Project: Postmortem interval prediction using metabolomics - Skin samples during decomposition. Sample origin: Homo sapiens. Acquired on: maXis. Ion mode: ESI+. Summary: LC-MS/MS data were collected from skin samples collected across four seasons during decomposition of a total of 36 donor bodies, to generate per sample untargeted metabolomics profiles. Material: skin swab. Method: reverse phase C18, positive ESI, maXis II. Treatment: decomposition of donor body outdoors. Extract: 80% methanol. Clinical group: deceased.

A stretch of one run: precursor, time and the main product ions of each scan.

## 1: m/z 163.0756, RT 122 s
M/Z	105.0359	163.0746
I(rel)	22	100

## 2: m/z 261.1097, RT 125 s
M/Z	90.0520	123.0831	145.9555	146.0418	149.1028	173.0983	180.0878	215.1486	218.1140	242.1672	244.1821	251.0185	259.1922	261.1061
I(rel)	12	10	7	8	6	6	9	10	7	11	8	10	9	100

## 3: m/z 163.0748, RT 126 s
M/Z	91.0573	105.0356	121.0991	163.0777
I(rel)	8	27	9	100

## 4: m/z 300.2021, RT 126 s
M/Z	133.0905	138.0572	168.0307	177.1028	185.1119	195.0972	209.1172	238.1775	240.2350	263.1342	281.1151	283.1710	284.1816	300.2006
I(rel)	16	10	11	6	5	5	9	8	8	8	9	100	6	10

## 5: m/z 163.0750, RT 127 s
M/Z	105.0339	163.0773
I(rel)	15	100

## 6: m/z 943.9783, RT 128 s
M/Z	303.0156	342.9083	381.9410	399.1327	455.0973	467.1989	469.1555	535.1620	546.9596	557.1968	600.0317	678.0001	679.2828	943.9856
I(rel)	17	14	13	12	19	13	15	15	12	11	15	12	16	100

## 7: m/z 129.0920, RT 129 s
M/Z	83.0874	93.0663	111.0432	111.0810	129.0933
I(rel)	14	17	10	100	77

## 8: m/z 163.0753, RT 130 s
M/Z	105.0344	105.2321	163.0787
I(rel)	47	10	100

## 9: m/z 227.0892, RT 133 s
M/Z	95.0891	105.0305	145.9216	164.0399	167.0670	167.1291	169.1263	178.0649	179.0718	200.1237	209.0854	211.0998	221.0693	227.0870
I(rel)	12	14	13	18	12	12	13	20	11	12	17	31	15	100

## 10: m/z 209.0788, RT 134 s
M/Z	105.0206	105.0351	149.0602	150.0572	151.0501	151.0723	163.0975	163.1222	166.0491	167.1357	190.1238	191.1273	194.0549	209.0770
I(rel)	4	3	12	4	3	3	4	2	3	2	2	3	3	100

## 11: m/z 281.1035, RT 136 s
M/Z	95.0871	119.0836	159.0896	166.0936	175.1262	202.9924	234.1505	240.9999	251.0529	263.0948	263.1806	264.0832	265.1498	265.2489
I(rel)	37	43	39	48	36	47	38	44	40	66	40	44	100	56

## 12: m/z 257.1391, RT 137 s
M/Z	95.0756	103.0791	105.0627	133.0612	137.0550	151.0761	163.0790	165.0945	166.0929	182.0880	183.0975	235.0823	239.1095	240.1207
I(rel)	22	22	23	52	98	37	26	100	31	23	89	20	25	20

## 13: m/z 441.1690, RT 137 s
M/Z	106.0325	163.0778	185.0341	215.1116	233.0775	243.0854	251.1432	259.0697	301.0818	396.1250	412.1772	417.0913	421.1290	441.1700
I(rel)	4	2	4	2	11	3	4	4	3	3	2	2	3	100

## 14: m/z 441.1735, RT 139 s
M/Z	125.0934	126.0915	161.1303	162.0604	206.1188	207.1389	233.0377	233.0762	251.1361	278.1311	387.1236	422.2074	424.1667	439.1136
I(rel)	20	21	23	37	31	26	36	100	49	34	21	23	25	47

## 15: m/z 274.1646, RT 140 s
M/Z	88.0395	102.0600	114.1247	170.1526	175.1154	177.0997	194.1178	198.1560	211.1823	216.1596	219.0989	220.0500	256.1650	274.1613
I(rel)	34	18	21	14	16	20	17	14	18	14	17	22	14	100

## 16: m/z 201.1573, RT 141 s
M/Z	95.0867	96.0499	111.1103	123.1185	136.0481	137.0482	139.1243	143.0703	165.1013	166.1399	183.1300	183.1529	184.1760	201.1582
I(rel)	3	4	4	3	6	3	8	5	4	7	4	7	4	100

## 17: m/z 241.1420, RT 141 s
M/Z	109.0997	135.1045	144.1192	145.0874	163.1093	164.0927	197.0994	201.1519	205.0937	205.1256	217.0833	223.0979	225.0947	241.1422
I(rel)	11	18	16	18	13	11	13	13	15	18	11	12	13	100

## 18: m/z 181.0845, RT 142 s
M/Z	136.0848	155.1083	159.9632	163.0439	163.0813
I(rel)	50	26	88	29	100

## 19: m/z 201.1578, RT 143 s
M/Z	125.0916	137.1238	139.1191	155.0823	156.1051	158.9654	159.0508	179.0001	183.1311	185.1799	190.9624	201.1603
I(rel)	4	10	7	7	6	11	14	7	41	11	6	100

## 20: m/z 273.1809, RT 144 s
M/Z	84.0869	111.0795	120.0673	150.0648	166.1285	192.1366	210.1516	212.1535	219.1458	225.1463	236.1882	237.1548	255.1778	273.1821
I(rel)	16	15	13	18	11	22	14	14	12	13	13	21	17	100

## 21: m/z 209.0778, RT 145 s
M/Z	105.0353	107.0409	149.0553	150.0899	164.1074	165.0726	167.0742	173.1298	175.0927	190.0851	190.1116	193.0882	209.0781
I(rel)	11	5	9	4	5	4	3	5	5	6	3	4	100

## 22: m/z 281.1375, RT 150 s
M/Z	95.0882	158.0947	158.9957	163.1453	181.1000	185.1266	193.1643	196.0974	200.0600	233.0574	247.2229	265.1285	267.0594	281.1364
I(rel)	23	18	14	16	17	21	14	15	18	18	18	44	20	100

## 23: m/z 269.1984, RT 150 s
M/Z	112.0871	158.0698	185.1174	192.1353	201.0316	224.2108	227.1144	229.2115	235.0740	251.0957	252.1837	265.0665	267.1183	269.1990
I(rel)	47	7	8	7	7	8	8	7	6	6	8	8	10	100

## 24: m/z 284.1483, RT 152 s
M/Z	132.0878	135.1202	140.1140	143.1115	167.0680	185.1583	223.1254	227.2010	233.0640	247.2233	248.2541	257.1104	265.1484	282.2732
I(rel)	33	33	35	31	46	44	31	31	30	62	31	31	100	37

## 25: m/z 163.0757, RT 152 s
M/Z	85.0222	86.0984	105.0234	117.0763	119.0631	131.0521	141.0147	163.0789
I(rel)	3	11	14	8	13	11	9	100

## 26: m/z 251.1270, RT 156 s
M/Z	139.0441	143.1050	151.0024	161.0975	185.1087	191.0618	205.1127	212.1096	228.0879	231.0587	232.1124	235.1031	247.0743	251.1241
I(rel)	10	18	11	14	12	14	15	14	11	11	15	11	13	100

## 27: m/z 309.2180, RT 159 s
M/Z	97.0476	119.0920	143.0677	178.1498	207.1417	222.0750	234.1515	239.0730	251.1815	252.1810	255.1247	291.1777	293.1821	309.2154
I(rel)	6	9	7	6	6	8	9	7	11	6	10	6	9	100

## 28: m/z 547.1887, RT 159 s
M/Z	230.1815	233.0278	233.0795	249.0556	277.0717	281.1515	337.1042	338.0630	338.0996	339.1118	364.1176	365.1454	375.1010	387.1252
I(rel)	3	4	15	3	3	3	100	7	20	3	3	3	3	4

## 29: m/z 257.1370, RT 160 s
M/Z	99.0456	105.0057	105.0396	132.0736	135.0466	141.0897	173.1287	175.0588	217.0848	220.1961	227.0713	238.1414	239.1222	257.1349
I(rel)	4	4	4	4	4	3	3	4	4	4	4	3	4	100

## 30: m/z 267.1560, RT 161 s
M/Z	99.0428	108.0858	123.0868	167.0608	203.0589	207.0834	215.0213	216.1557	231.1357	236.0774	249.1506	262.1192	265.1469	267.1550
I(rel)	2	2	3	2	4	3	2	2	2	2	6	3	3	100

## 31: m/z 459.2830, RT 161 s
M/Z	89.0578	90.0572	133.0882	167.0340	174.1479	177.1161	188.0603	221.1379	223.0947	308.1700	387.1410	442.2701	457.2672	459.2827
I(rel)	21	22	30	22	20	66	33	40	23	20	26	22	32	100

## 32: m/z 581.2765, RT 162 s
M/Z	249.1131	265.1099	265.1411	267.0973	267.1547	268.1253	268.1602	269.1717	288.0587	337.1048	338.1023	339.0946	365.0423	365.1551
I(rel)	6	7	16	13	100	6	9	8	6	63	15	7	6	7

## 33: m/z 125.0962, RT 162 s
M/Z	97.0754	97.1024	107.0889	120.9756	125.0982
I(rel)	15	13	26	10	100

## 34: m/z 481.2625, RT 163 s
M/Z	145.0496	199.0228	199.0571	205.0849	207.0984	249.1124	257.1150	283.1643	322.1220	337.1152	339.1154	340.1514	447.1941	481.2693
I(rel)	11	11	12	27	39	10	10	11	11	15	12	15	11	100

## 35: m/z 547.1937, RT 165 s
M/Z	98.1028	219.0693	226.1047	233.0801	234.0842	245.1134	261.1201	277.1762	309.0874	337.0162	337.1018	338.0500	338.1059	339.1028
I(rel)	3	3	2	15	4	2	3	2	4	4	100	2	18	4

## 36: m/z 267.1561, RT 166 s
M/Z	155.0503	159.0789	169.1058	178.1214	198.1881	211.0849	219.0014	230.1223	231.1514	249.1487	255.0499	265.1118	265.1483	267.1552
I(rel)	3	4	3	3	4	3	4	2	2	3	3	3	2	100

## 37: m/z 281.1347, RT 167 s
M/Z	105.0302	125.0876	140.1567	147.0442	183.0989	195.1650	196.1345	241.0799	245.2251	247.2488	265.1365	265.2244	279.1140	281.1341
I(rel)	8	7	9	9	6	8	6	6	8	7	15	6	15	100

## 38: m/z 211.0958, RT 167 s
M/Z	95.0467	105.0232	111.0825	115.9814	120.0902	121.0701	149.0576	150.0380	150.0607	162.0040	179.0076	193.1532	197.0211	211.0919
I(rel)	25	18	17	15	15	12	100	18	15	13	14	10	11	62

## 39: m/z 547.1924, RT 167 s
M/Z	97.0278	233.0365	233.0773	234.1048	266.0786	268.0609	307.1532	321.1814	337.1013	338.0516	338.0999	339.1115	365.1385	529.1705
I(rel)	3	5	18	3	3	5	3	3	100	9	16	7	3	3

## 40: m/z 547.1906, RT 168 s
M/Z	137.0332	233.0789	234.0797	265.1068	305.0745	323.1289	337.1026	338.1072	339.0917	339.1115	365.1355	513.1512	545.1918
I(rel)	2	18	4	3	2	2	100	25	3	5	3	2	2

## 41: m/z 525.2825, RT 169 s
M/Z	179.0816	211.1066	265.1342	268.0827	268.1522	269.0893	281.1316	313.0976	337.0594	337.1037	365.1374	365.1570	407.1714	525.2759
I(rel)	26	22	25	39	22	25	29	26	28	55	36	31	24	100

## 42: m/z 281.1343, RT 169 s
M/Z	107.0826	111.1044	121.1042	123.0508	127.0812	137.1360	155.0603	170.0185	182.1920	263.1303	263.1517	265.1360	279.1198	281.1360
I(rel)	17	15	15	23	16	17	16	20	16	22	16	36	26	100

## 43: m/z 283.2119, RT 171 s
M/Z	112.0865	113.0934	123.0431	163.0752	167.1476	209.1906	247.1304	247.2350	263.2425	265.1422	265.2236	265.2543	267.1713	283.2116
I(rel)	27	2	4	2	2	1	2	2	2	3	2	4	2	100

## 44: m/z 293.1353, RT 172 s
M/Z	137.0491	151.0113	151.0376	159.0453	160.1297	178.1251	191.0782	196.9714	209.0712	216.1280	238.0784	239.1720	263.1001	265.0224
I(rel)	49	61	67	48	85	69	75	70	100	61	60	90	85	70

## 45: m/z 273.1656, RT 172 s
M/Z	93.0678	105.0301	128.9862	135.1196	137.0207	168.1034	171.0337	199.0864	223.1361	229.1492	237.1101	243.9688	259.1229	273.1640
I(rel)	9	16	10	8	10	8	8	11	10	10	7	7	10	100

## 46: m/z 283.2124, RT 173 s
M/Z	95.0890	107.0860	111.1115	112.0856	115.0674	116.9911	138.0997	163.1485	181.0551	196.0583	265.1343	265.2542	266.0686	283.2155
I(rel)	37	17	18	31	17	20	16	27	33	20	25	53	17	100

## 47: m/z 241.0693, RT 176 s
M/Z	84.0894	105.0394	108.0424	109.0676	127.0348	132.1618	182.0531	187.0331	187.1001	196.2004	215.1275	219.0872	225.1080	241.0694
I(rel)	13	19	17	18	14	13	14	13	16	23	22	15	14	100

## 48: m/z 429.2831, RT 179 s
M/Z	84.0814	123.1159	163.0802	185.1116	216.1153	267.1132	267.1546	268.1595	274.1111	275.0536	319.0941	385.0911	427.2210	427.2713
I(rel)	5	5	6	11	9	15	100	20	6	5	9	5	7	7

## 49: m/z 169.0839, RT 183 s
M/Z	109.1036	169.0802
I(rel)	11	100

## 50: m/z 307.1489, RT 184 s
M/Z	153.0395	167.0504	224.1564	235.1692	241.1856	251.1265	251.2024	263.0753	288.1965	289.2271	305.1157	305.1385	305.1729	307.1504
I(rel)	7	9	7	8	7	7	6	7	7	8	6	8	7	100

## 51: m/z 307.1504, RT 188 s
M/Z	143.0751	162.0911	171.1217	172.1194	191.0476	214.1531	221.0151	225.1680	243.0888	289.1389	289.1591	290.1855	305.1429	307.1524
I(rel)	6	5	5	6	6	7	5	5	5	4	4	4	6	100

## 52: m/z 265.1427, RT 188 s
M/Z	99.0223	99.0463	105.0398	173.0962	176.1508	191.0112	205.0883	205.1180	209.0843	209.1171	249.1125	249.1424	253.0534	265.1399
I(rel)	5	5	5	3	5	4	7	4	4	5	8	13	4	100

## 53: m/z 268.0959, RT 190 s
M/Z	97.0695	102.8959	107.0513	123.0766	133.1100	185.0505	185.1169	209.1144	210.1130	224.1230	249.1396	251.1318	263.0257	263.0788
I(rel)	22	24	52	22	25	22	34	100	29	35	82	28	22	22

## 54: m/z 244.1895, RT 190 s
M/Z	121.1009	130.0877	139.0780	163.1153	181.1112	191.1100	198.1540	198.1815	207.1785	209.0837	209.1186	210.1239	227.1042	227.1312
I(rel)	38	32	40	44	43	43	30	91	32	58	97	32	58	100

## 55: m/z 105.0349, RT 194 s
M/Z	86.9686	105.0355
I(rel)	15	100

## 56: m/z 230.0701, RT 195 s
M/Z	105.0337	106.0369	149.0630	150.0646	160.9911	163.0240	178.9989	196.9952	197.0150	207.0511	212.0990	214.9819	215.0228	230.0700
I(rel)	100	10	13	59	33	14	13	16	40	25	30	14	46	37

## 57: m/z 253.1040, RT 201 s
M/Z	85.0483	105.0280	107.0473	165.0426	167.0992	179.0607	193.0686	211.0965	228.0509	234.1476	235.0968	235.1614	247.0508	247.0847
I(rel)	88	74	82	82	65	69	82	99	82	75	100	81	94	69

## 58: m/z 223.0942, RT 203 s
M/Z	123.0452	135.1220	137.0520	138.0954	141.0915	149.0710	163.1307	181.0892	197.0901	207.1416	220.1420	223.0904
I(rel)	13	11	14	5	19	14	15	10	12	27	14	100

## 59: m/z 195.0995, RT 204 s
M/Z	99.0426	101.0632	107.0883	113.0625	121.1025	133.0755	173.0381	177.1272	179.0924	191.0582	195.0987
I(rel)	8	7	8	11	3	11	4	6	10	9	100

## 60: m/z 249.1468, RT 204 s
M/Z	98.9779	124.0888	163.0839	171.0838	175.0771	189.1244	212.1446	229.1243	230.1579	231.0967	231.1246	239.0526	247.1171	249.1452
I(rel)	5	6	10	5	5	7	8	6	6	4	8	7	10	100
